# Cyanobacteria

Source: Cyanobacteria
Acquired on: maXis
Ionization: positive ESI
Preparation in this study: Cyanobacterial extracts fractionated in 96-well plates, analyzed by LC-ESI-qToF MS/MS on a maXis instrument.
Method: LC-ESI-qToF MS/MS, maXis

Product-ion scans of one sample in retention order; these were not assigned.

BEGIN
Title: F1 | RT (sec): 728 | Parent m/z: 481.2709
#mz	rel. int.
441.2935	999
442.3696	659
285.2325	545
217.1109	533
478.5420	511
253.1151	488
479.2262	443
298.3463	432
345.2391	432
173.0752	397
419.3529	397
END

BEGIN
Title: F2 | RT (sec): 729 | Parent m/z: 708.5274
#mz	rel. int.
495.2653	999
663.4522	792
551.3275	436
496.2674	364
439.2007	298
664.4558	242
552.3311	175
607.3907	133
665.4558	87
440.2050	83
608.3893	76
383.1409	65
553.3327	47
497.2684	46
609.3947	27
666.4622	26
441.2039	24
307.1138	21
END

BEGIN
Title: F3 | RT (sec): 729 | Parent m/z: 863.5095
#mz	rel. int.
861.4755	999
583.2515	894
584.2531	455
201.0767	284
607.2531	261
860.5241	234
859.5399	228
795.5547	190
608.2531	153
585.2649	116
606.2401	116
859.7294	113
289.0009	109
505.3340	101
605.2337	97
757.5842	95
498.3057	89
302.2173	88
792.5318	85
323.0572	82
329.0342	82
200.1620	79
301.2136	77
606.4116	77
685.4254	77
843.6661	77
801.5804	76
200.0945	74
338.2834	74
528.7938	74
187.1486	73
502.4758	73
861.6232	73
111.8684	71
549.9968	71
588.4951	71
END

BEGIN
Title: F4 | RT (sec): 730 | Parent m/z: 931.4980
#mz	rel. int.
863.4827	999
271.0773	390
864.4927	266
583.2439	257
861.4827	253
862.4720	247
929.4554	213
271.1554	202
865.4861	197
519.3870	154
607.2477	110
274.1725	103
865.6160	103
264.2235	101
847.6523	99
795.5529	96
928.5800	96
155.1069	94
270.9798	94
330.2268	94
122.1067	92
272.2487	92
885.5610	90
323.1931	89
587.2669	89
801.7044	89
266.1427	87
539.2421	87
493.2822	85
583.2913	85
911.9229	85
484.1385	83
497.2925	83
551.3227	83
556.2526	83
151.1091	81
END

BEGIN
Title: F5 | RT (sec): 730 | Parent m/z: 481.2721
#mz	rel. int.
442.3092	999
441.2981	821
479.2656	788
342.4126	599
287.1436	477
206.9887	466
256.2642	466
149.0229	433
430.8000	433
478.3817	433
253.0956	422
298.0503	422
479.4005	422
424.4561	411
243.9471	400
245.0390	400
411.2272	388
478.5515	388
END

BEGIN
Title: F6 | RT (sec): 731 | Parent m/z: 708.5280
#mz	rel. int.
495.2651	999
663.4531	679
551.3262	516
664.4563	362
496.2679	346
552.3290	270
607.3912	262
439.2018	249
608.3953	83
440.2045	79
665.4536	75
497.2703	60
363.1738	39
553.3334	38
383.1363	35
666.4652	24
704.5842	24
609.4000	23
384.1403	21
430.9154	21
END

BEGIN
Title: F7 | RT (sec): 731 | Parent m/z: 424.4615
#mz	rel. int.
57.0809	999
291.1150	861
422.4129	861
119.0070	809
367.2195	775
421.2565	758
421.7549	758
286.9749	740
239.1512	723
150.1396	706
340.3501	689
385.2338	689
231.0826	655
421.1667	637
END

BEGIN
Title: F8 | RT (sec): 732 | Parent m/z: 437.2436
#mz	rel. int.
435.2908	999
434.2837	632
197.9894	453
117.0532	421
435.7407	398
368.1294	375
273.1458	367
435.2489	367
315.1075	359
266.1286	351
128.1710	328
301.1840	312
435.2151	312
317.2052	304
435.2641	304
279.1595	296
371.1627	296
END

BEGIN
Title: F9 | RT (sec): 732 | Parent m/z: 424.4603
#mz	rel. int.
421.3305	999
381.1952	910
422.2379	874
228.2277	821
357.2142	803
172.1705	731
253.0672	731
323.1467	731
290.9558	714
140.1369	696
287.1134	696
421.2026	660
214.2181	642
259.0554	642
315.1852	642
383.2683	642
END

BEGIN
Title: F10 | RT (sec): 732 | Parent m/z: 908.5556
#mz	rel. int.
245.0997	999
243.1236	735
246.1085	588
775.5439	426
839.4636	411
634.8813	402
494.5627	397
498.8941	397
906.7531	392
837.4813	387
904.5597	382
906.6891	377
283.2631	353
555.2415	333
362.9183	328
905.5505	328
519.2438	309
591.2756	309
360.0361	284
267.0023	274
905.4593	274
374.1122	269
653.1562	269
905.6636	269
630.2512	264
196.1684	260
422.3194	260
576.2830	260
770.8434	260
779.6116	260
770.8889	255
906.5563	255
157.0980	250
248.0506	250
359.0298	250
151.1507	245
END

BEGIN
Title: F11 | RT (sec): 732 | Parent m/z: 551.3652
#mz	rel. int.
508.5485	999
509.5460	544
482.2713	316
549.3979	275
481.2742	265
256.2638	173
548.6028	173
331.1676	169
518.8494	169
107.0069	165
96.0786	162
258.2811	162
283.3234	162
165.1278	158
479.2657	158
282.3012	154
549.8384	151
307.1556	147
509.3315	147
151.1507	140
243.9379	140
254.2823	136
298.2840	136
381.3000	136
457.2123	136
467.1651	136
492.5492	136
199.0967	132
395.4337	129
530.4881	129
549.4656	129
510.5530	118
518.3423	118
549.3383	103
END

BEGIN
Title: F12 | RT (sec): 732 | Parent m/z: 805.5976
#mz	rel. int.
583.2549	999
226.9517	526
555.2238	482
802.5536	448
265.9621	356
780.1636	317
430.9134	312
803.5507	283
441.3067	273
297.1683	263
639.4144	258
745.1724	258
243.9379	249
325.1669	249
614.8678	249
535.4255	234
489.3092	214
738.4803	214
802.4710	214
146.1564	210
797.2270	210
469.3565	205
207.1119	200
323.0609	200
523.2591	200
525.3136	200
736.4380	200
673.5186	195
694.5187	195
213.1275	190
254.1507	190
781.3143	190
801.7103	190
215.1538	185
378.1946	180
753.0026	180
END

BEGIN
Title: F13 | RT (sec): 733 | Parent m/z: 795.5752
#mz	rel. int.
136.1123	999
130.1598	256
497.3035	238
137.1136	174
793.5566	139
791.4902	129
727.4569	119
565.4877	115
121.0910	103
680.4188	97
131.1591	95
495.2905	95
123.0826	93
125.0816	93
205.1410	93
463.2594	93
138.1070	91
651.2864	91
313.2808	89
437.2204	89
429.9211	87
495.3260	87
255.2292	85
109.0977	83
564.4653	83
791.5690	83
557.3232	81
327.2366	79
563.2711	79
662.4225	79
726.4355	79
792.5394	79
339.2833	77
753.5104	77
298.2256	75
323.0465	75
END

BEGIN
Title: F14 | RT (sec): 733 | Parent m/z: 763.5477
#mz	rel. int.
483.2966	999
521.3039	959
484.2925	912
761.5517	672
761.6339	466
226.9572	419
203.0551	399
522.3142	393
300.2773	386
533.3567	346
121.1043	340
761.1383	326
299.2621	313
497.3116	306
688.4875	306
367.2030	299
761.0231	299
243.0969	286
211.1053	273
147.0624	266
323.0435	266
439.5121	266
495.2921	266
508.5468	266
539.4759	266
625.8943	266
654.3323	266
727.4933	266
760.5392	266
384.9807	260
509.2956	260
636.3654	260
703.6305	260
229.8238	253
523.3008	253
549.2422	253
END

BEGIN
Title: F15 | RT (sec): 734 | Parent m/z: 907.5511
#mz	rel. int.
226.9484	999
903.5723	742
904.5598	656
355.0663	434
555.2308	429
905.6700	419
494.5694	358
779.5815	348
634.8835	328
576.2679	323
904.7015	323
492.2762	288
739.5361	288
905.5756	282
739.5986	277
245.0707	262
221.0838	257
225.0477	257
273.1823	257
838.4775	257
360.0268	252
773.4276	252
837.4804	247
905.4554	247
221.2225	237
431.0881	237
554.2566	232
232.1005	227
362.9191	227
651.4600	227
904.4780	227
183.1183	222
342.3580	222
401.9811	222
493.2610	222
602.3434	222
END

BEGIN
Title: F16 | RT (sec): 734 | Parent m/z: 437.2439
#mz	rel. int.
434.2826	999
434.2082	921
172.1290	688
257.1955	688
375.2625	597
245.1189	584
263.1127	571
435.2888	571
313.7709	532
184.8887	480
371.1638	325
END

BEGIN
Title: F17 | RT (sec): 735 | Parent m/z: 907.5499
#mz	rel. int.
903.5563	999
904.5632	874
494.5682	635
736.5383	494
245.0979	483
838.4899	445
905.5739	429
281.0519	424
662.3138	353
653.4740	337
513.3824	331
775.5261	331
625.2740	326
283.2106	310
839.4655	310
837.4810	304
634.8945	293
221.1490	282
362.9426	282
432.3146	282
780.5652	282
321.2409	277
436.2990	272
497.3135	272
631.2448	261
719.5107	261
905.7610	261
529.3589	250
533.2568	250
603.4195	250
132.1321	244
361.0159	244
433.1547	244
226.9505	239
469.9317	239
593.2173	239
END

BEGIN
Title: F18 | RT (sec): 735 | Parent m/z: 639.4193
#mz	rel. int.
637.4091	999
636.9290	326
637.5298	311
569.3184	296
226.9470	286
243.1254	286
311.2990	265
544.3772	260
283.2609	250
572.3470	250
375.1937	245
109.0129	235
158.9669	235
198.9684	229
396.1833	219
457.3119	219
597.4573	219
636.4113	219
637.2002	219
619.4568	214
395.2044	209
567.4266	209
303.1964	204
511.3424	204
600.4907	204
432.9270	199
557.2498	194
296.3209	184
438.1960	184
454.2029	184
570.2725	184
574.5290	184
599.4966	184
621.5730	184
621.6672	184
625.5126	184
END

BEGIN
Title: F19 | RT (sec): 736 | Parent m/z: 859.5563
#mz	rel. int.
583.2545	999
607.2533	567
857.6851	471
584.2544	432
608.2596	297
791.5172	284
270.9871	270
441.2842	218
325.2109	214
494.5621	214
755.5832	214
756.5824	201
757.5959	201
219.2154	195
235.1389	188
479.7075	188
362.9315	185
856.6696	185
857.7516	185
368.7839	178
605.2422	175
226.9566	171
297.1249	168
303.2086	168
758.6025	168
401.1846	165
320.8551	161
162.1407	152
289.1475	152
477.3617	152
497.3180	152
773.4128	148
855.5984	148
439.2754	145
675.4330	145
819.7443	145
END

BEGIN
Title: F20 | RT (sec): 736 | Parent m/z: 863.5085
#mz	rel. int.
583.2523	999
607.2487	793
859.5389	352
226.9532	293
861.4655	263
270.9857	247
494.5637	240
584.2528	236
860.5334	219
609.2490	164
441.3055	150
329.0301	146
860.6924	127
585.2512	112
498.8991	108
586.1856	108
645.5546	108
861.6163	108
284.2598	101
693.4894	101
249.0071	99
859.7068	99
274.2299	97
522.6019	97
455.3488	93
795.5378	93
158.9570	89
78.0182	87
181.0437	86
203.2287	86
465.2600	86
608.2495	86
289.0091	84
410.0924	84
758.5248	84
END

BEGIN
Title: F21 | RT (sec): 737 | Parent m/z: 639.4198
#mz	rel. int.
637.4094	999
379.1932	436
283.2636	423
409.2105	292
283.3147	265
396.1876	261
569.3360	256
201.0112	243
156.0830	229
636.5631	225
130.1615	220
596.4710	220
461.2349	211
434.0002	207
576.5102	207
168.9569	202
255.2251	198
511.3833	198
636.3589	193
636.4095	193
493.5587	189
591.3026	189
635.6097	184
254.2820	180
554.2976	180
557.2413	180
599.4728	180
434.9789	175
572.3380	175
158.9695	171
228.9537	171
274.1475	171
287.1912	171
296.3266	171
361.1901	171
425.2825	166
END

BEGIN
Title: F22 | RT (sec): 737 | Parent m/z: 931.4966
#mz	rel. int.
863.4889	999
864.4984	490
865.5068	206
584.2542	175
494.5644	171
811.4566	126
929.4666	113
211.0569	112
583.2493	112
655.2855	109
594.2768	102
861.4791	102
866.5125	101
503.2476	99
607.2567	93
591.2727	92
426.3869	90
141.0646	87
175.1497	84
901.6410	84
929.6562	84
301.2188	79
174.1138	78
227.2830	76
305.1728	76
798.9899	76
77.9884	74
291.1947	73
383.3286	73
495.5537	73
519.3677	73
559.2673	73
412.9417	71
859.7177	71
293.1638	70
458.2232	70
END

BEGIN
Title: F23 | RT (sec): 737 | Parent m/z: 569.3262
#mz	rel. int.
430.9145	999
530.5320	999
567.6146	989
362.9278	932
158.9685	845
294.9480	826
226.9530	720
566.4985	615
531.5255	576
213.1547	500
264.2766	500
566.6227	490
567.5076	490
179.1161	480
355.1582	432
526.3758	432
527.3243	423
450.4966	413
550.5577	413
97.0958	403
364.9469	403
527.3609	403
209.0414	394
200.1996	384
312.3533	384
531.4900	384
143.0851	375
265.2672	375
254.2883	355
282.3076	355
301.1718	355
346.2797	355
474.3155	355
548.5308	355
418.2630	346
566.3281	346
END

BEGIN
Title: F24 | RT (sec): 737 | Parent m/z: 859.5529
#mz	rel. int.
583.2523	999
859.5405	808
607.2537	510
855.7597	295
584.2532	250
857.6825	250
441.2950	239
226.9518	231
791.5161	205
313.2682	199
775.5340	183
756.5820	178
495.5743	167
365.9928	159
755.5763	135
517.3167	133
251.1950	130
323.1983	130
377.1679	130
405.2198	130
840.5412	130
840.6739	130
191.1526	128
297.2795	128
311.2572	125
685.5204	125
708.5811	125
290.1771	122
309.2037	122
354.2327	122
584.9924	122
646.4901	122
147.1159	120
387.2102	120
604.4810	120
857.4944	117
END

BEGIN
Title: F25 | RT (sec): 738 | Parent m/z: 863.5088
#mz	rel. int.
583.2527	999
861.4715	392
584.2501	346
607.2521	306
860.5361	264
226.9494	221
859.5426	221
270.9823	206
441.2971	191
861.6535	161
860.6953	142
861.5325	125
586.2496	107
609.2503	103
859.6948	103
306.2576	98
539.2456	96
325.1894	90
524.4810	90
538.1835	88
608.2593	88
780.6326	88
361.2391	85
442.3027	85
588.1129	85
439.2874	83
801.4986	83
647.9061	81
301.2085	79
497.3041	79
525.2786	79
268.9735	78
280.1351	78
303.2256	78
311.1127	78
323.0439	78
END

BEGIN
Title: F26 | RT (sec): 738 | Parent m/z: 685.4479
#mz	rel. int.
683.4329	999
494.5653	86
644.4570	78
682.4306	75
235.1295	74
145.1028	68
299.0584	67
636.5870	67
226.9554	64
653.4937	64
592.2598	63
349.3103	62
184.8889	58
683.1972	56
673.9388	55
682.1968	55
439.2332	54
617.4524	54
150.0719	52
158.9818	52
283.2606	52
621.4087	52
683.2964	52
257.1057	51
620.3959	51
676.1978	51
375.1337	50
615.3384	50
227.1250	48
619.4216	48
640.4228	48
441.2411	47
549.4836	47
619.5107	47
681.5474	47
682.5762	47
END

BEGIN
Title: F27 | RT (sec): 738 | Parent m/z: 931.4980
#mz	rel. int.
863.4935	999
864.4876	548
866.4806	196
503.2496	183
865.4883	163
861.4721	137
607.2530	135
583.2571	124
253.1122	117
430.9103	117
407.2713	109
764.5682	109
872.5451	105
495.5629	102
577.3215	102
654.9033	102
353.2368	100
433.2868	100
518.3434	96
869.4981	96
167.0307	94
611.4309	94
457.0009	92
452.5122	91
494.5783	89
577.2546	89
929.4406	89
859.5386	87
540.3735	85
637.2347	85
927.7079	85
246.1092	83
519.3621	83
521.3146	83
796.3812	83
401.1284	81
END

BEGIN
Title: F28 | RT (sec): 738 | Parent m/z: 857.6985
#mz	rel. int.
583.2510	999
755.5731	647
607.2545	619
226.9523	611
441.2943	490
855.5110	342
494.5765	338
583.8682	328
757.5997	328
549.4854	301
197.0421	273
634.9016	254
853.7015	254
270.9905	245
623.2650	245
194.1290	240
729.5698	236
793.5765	236
319.2255	231
608.2080	231
855.6790	231
785.8554	217
789.5333	213
158.9688	208
240.0545	208
440.2888	203
445.2832	203
477.3264	203
523.3289	203
527.3782	203
566.3460	203
658.4772	203
800.7327	203
291.1934	199
399.2738	199
841.7283	199
END

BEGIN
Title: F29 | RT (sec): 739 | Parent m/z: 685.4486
#mz	rel. int.
683.4341	999
620.4216	91
481.2162	75
683.5195	75
145.0981	74
546.4819	68
494.5487	67
629.5344	67
644.4625	66
646.4422	66
142.9398	64
420.0017	64
452.7834	63
667.5963	63
682.4169	63
200.0981	61
329.2527	61
342.0054	61
583.2455	61
232.0707	60
447.9028	59
626.8516	59
153.0922	57
447.2630	57
498.4142	57
590.3009	57
668.4345	57
681.4348	57
511.3512	56
683.3469	56
327.9580	54
600.3540	54
273.0908	53
682.8261	53
133.0874	52
469.9229	49
END

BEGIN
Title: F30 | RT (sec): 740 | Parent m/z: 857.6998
#mz	rel. int.
583.2506	999
857.6888	968
607.2559	579
755.5737	508
854.6724	491
307.1899	314
226.9503	296
855.8077	296
585.4506	279
441.2963	270
757.5931	261
123.0698	252
414.3008	252
855.6647	252
584.3030	230
442.3115	225
503.3879	225
523.2928	225
229.1461	221
211.2098	217
439.2877	212
606.2474	212
629.5044	212
91.0641	208
279.2369	208
522.6149	208
657.4977	208
349.1544	203
365.2810	199
393.2188	199
589.4408	199
769.5829	199
853.5496	199
421.2217	195
436.2781	195
494.5600	195
END
